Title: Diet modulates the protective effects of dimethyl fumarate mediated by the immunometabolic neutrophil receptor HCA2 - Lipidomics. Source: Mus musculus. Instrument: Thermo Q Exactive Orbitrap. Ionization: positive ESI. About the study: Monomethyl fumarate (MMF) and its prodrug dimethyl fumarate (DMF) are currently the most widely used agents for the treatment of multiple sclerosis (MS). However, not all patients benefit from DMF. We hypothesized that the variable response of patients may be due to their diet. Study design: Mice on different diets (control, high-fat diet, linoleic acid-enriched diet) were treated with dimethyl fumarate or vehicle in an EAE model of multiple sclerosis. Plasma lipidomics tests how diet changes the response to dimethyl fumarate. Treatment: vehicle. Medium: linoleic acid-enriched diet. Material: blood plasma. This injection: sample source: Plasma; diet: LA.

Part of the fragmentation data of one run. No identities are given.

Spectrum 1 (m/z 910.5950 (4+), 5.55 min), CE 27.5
[309.2794,999]
[310.2841,150]
[841.1644,110]
[614.2314,99]
[414.9470,86]
[365.3891,85]
[294.0043,68]

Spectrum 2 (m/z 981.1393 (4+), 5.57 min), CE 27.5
[309.2794,999]
[310.2823,178]
[371.2272,62]
[3812.2659,62]
[2650.8489,50]
[1782.8649,48]
[975.6772,46]
[283.1772,46]

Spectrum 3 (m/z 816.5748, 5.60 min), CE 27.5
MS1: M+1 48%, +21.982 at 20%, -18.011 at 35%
[184.0740,999]
[89.0600,81]
[91.9540,77]
[133.0867,52]
[91.9478,50]
[309.2795,47]

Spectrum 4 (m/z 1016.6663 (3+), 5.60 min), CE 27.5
[309.2800,999]
[307.2637,242]
[2272.2627,175]
[339.2557,122]
[310.2827,118]
[253.0476,117]
[224.1984,112]

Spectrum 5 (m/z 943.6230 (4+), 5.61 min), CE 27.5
[309.2799,999]
[310.2834,168]
[2612.5811,95]
[2746.1409,90]
[609.9816,76]
[911.4743,76]
[464.0096,70]
[639.3701,68]
[307.2651,66]
[283.1780,65]

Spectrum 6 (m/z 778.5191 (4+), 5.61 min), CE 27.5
[309.2800,999]
[310.2828,202]
[655.3982,121]
[712.1569,118]
[573.5135,115]
[1226.0343,114]
[373.5871,107]
[472.7321,107]
[438.7538,103]
[589.0973,101]
[345.7708,90]
[237.1829,86]
[223.0686,72]

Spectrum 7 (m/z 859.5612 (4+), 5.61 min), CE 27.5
[309.2800,999]
[310.2831,214]
[508.4323,139]
[767.0498,133]
[705.5530,125]
[2123.0571,123]
[1611.9908,121]
[387.7083,106]
[333.0593,101]

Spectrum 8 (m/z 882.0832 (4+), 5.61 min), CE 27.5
[309.2793,999]
[310.2836,320]
[283.2640,177]
[709.3672,158]
[1154.3545,148]
[946.8753,142]
[692.2334,134]
[514.9554,132]
[538.0247,125]
[843.0218,123]
[399.0184,121]
[486.2957,120]
[297.8882,98]
[274.8159,97]

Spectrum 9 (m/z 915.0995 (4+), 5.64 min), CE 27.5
[309.2795,999]
[310.2826,257]
[1597.0682,76]
[283.2638,71]
[1666.2585,70]
[674.5538,63]
[327.2047,58]
[283.1749,57]
[328.2047,57]
[605.2339,50]

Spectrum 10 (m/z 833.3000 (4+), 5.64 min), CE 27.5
[309.2795,999]
[310.2834,184]
[1688.0103,90]
[3247.1672,88]
[2499.5625,79]
[1907.2218,78]
[2266.4976,71]
[749.7203,66]
[1107.7660,65]
[512.8190,62]
[461.3989,55]
[236.4479,55]
[304.0240,51]
[283.1752,48]

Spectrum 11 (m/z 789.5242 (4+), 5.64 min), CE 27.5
[309.2795,999]
[310.2830,214]
[1841.4230,91]
[1174.7035,88]
[1546.2961,85]
[283.2642,72]
[759.9315,71]
[464.3166,68]
[546.6445,67]
[227.0173,48]

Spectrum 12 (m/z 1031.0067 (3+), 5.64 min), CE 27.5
[309.2794,999]
[2116.0239,281]
[2232.1191,239]
[307.2652,205]
[462.1334,201]
[482.6180,200]
[395.9288,189]
[260.4080,162]
[287.8773,149]

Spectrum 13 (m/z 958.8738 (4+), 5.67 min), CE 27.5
[309.2799,999]
[310.2827,210]
[307.2639,90]
[327.2025,62]
[2881.4419,61]
[2918.7815,58]
[808.5298,57]
[459.0558,49]
[371.2278,48]
[283.1764,45]
[607.5906,45]
[710.8252,44]
[598.8430,42]
[376.0012,40]
[361.9645,40]
[428.6550,40]

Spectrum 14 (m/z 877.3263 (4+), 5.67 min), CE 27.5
[309.2801,999]
[2880.1624,154]
[809.5189,150]
[310.2817,121]
[462.1029,103]
[986.6590,102]
[875.7363,90]
[483.6604,89]
[731.3927,78]
[395.3462,72]

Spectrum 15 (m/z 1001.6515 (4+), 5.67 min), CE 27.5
[309.2791,999]
[307.2645,202]
[3606.6777,173]
[1430.4532,137]
[1560.6456,131]
[1461.9033,117]
[681.6288,113]
[310.2835,99]
[448.1428,93]
[433.1407,92]
[305.3557,81]

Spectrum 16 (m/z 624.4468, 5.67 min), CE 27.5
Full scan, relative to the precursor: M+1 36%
[91.9533,999]
[165.0908,779]
[184.0743,400]
[260.1255,369]
[134.8598,314]
[81.9824,308]
[123.8890,305]
[106.0827,297]

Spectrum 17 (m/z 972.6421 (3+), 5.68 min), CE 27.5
[309.2796,999]
[307.2650,220]
[310.2828,170]
[508.3202,138]
[1595.2538,137]
[2663.4287,132]
[686.7761,113]
[1799.1870,112]
[2065.6799,111]
[836.2889,111]
[1027.3679,109]
[222.8486,71]

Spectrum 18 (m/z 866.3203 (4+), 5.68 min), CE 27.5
[309.2794,999]
[310.2836,197]
[682.9514,105]
[1596.9285,104]
[2966.7488,103]
[2303.8569,101]
[3269.0886,98]
[508.3901,89]
[1450.8372,89]
[1337.0569,86]
[1367.8606,83]
[1219.5867,82]
[1260.4265,81]

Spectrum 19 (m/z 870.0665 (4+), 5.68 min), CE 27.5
[309.2789,999]
[310.2844,141]
[273.4197,127]
[299.0088,118]
[353.3104,113]

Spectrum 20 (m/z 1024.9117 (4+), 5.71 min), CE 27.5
[309.2789,999]
[3365.4800,226]
[1888.1981,224]
[2941.4924,223]
[310.2820,216]
[2155.3279,205]
[669.4857,199]
[892.3555,183]
[331.5243,134]

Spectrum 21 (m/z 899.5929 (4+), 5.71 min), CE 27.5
[309.2796,999]
[310.2828,181]
[2872.3721,124]
[1628.7300,105]
[2625.2607,99]
[1155.4170,95]
[1644.6359,84]
[1426.5046,81]
[499.9708,79]
[425.0465,78]
[1091.4791,77]
[375.3365,63]

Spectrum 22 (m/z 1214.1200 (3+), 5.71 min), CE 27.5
[309.2794,999]
[1338.8748,403]
[1608.9165,358]
[508.3795,349]
[1215.6322,332]
[310.2841,324]
[1059.0176,316]
[930.2433,315]
[284.6163,233]
[304.4216,211]

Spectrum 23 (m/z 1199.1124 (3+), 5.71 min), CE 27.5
[309.2805,999]
[959.1605,268]
[1509.6990,238]
[1106.7850,236]
[755.3597,215]
[313.3603,188]
[271.8137,185]
[304.8500,182]

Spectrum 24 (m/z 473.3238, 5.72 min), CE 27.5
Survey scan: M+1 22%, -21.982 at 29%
[91.9537,999]
[71.0859,924]
[165.0924,779]
[85.1013,690]
[91.9490,495]
[274.0425,478]
[57.0705,454]

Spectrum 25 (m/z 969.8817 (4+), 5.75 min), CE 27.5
[309.2796,999]
[310.2831,219]
[3494.1436,116]
[1111.1718,111]
[1762.3966,99]
[1585.5001,94]
[767.7945,89]
[726.1793,76]

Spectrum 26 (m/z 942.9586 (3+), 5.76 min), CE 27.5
[309.2798,999]
[307.2645,170]
[1214.9974,139]
[635.4733,134]
[1000.3066,119]
[614.4811,116]
[310.2833,115]
[656.4004,115]
[557.7816,108]
[308.8523,105]
[291.4669,102]
[416.9291,98]
[263.2530,90]
[198.5438,76]
[203.2986,76]
[204.4830,70]

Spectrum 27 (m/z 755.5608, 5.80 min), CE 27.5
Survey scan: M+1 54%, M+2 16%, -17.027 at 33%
[91.9502,999]
[89.0600,845]
[402.0826,298]
[91.9551,269]
[162.1463,242]

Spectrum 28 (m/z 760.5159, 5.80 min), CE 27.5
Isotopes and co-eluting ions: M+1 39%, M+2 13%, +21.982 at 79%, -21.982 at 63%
[148.0045,999]
[502.2617,181]
[395.2580,58]
[484.2513,42]

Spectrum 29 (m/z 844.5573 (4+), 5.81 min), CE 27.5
[309.2796,999]
[785.4785,446]
[661.4828,434]
[310.2836,194]
[1452.9895,70]
[353.3087,48]
[473.9930,47]
[557.9465,43]
[317.8382,41]

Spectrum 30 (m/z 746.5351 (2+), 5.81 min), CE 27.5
[184.0741,999]
[309.2800,114]
[133.0864,52]
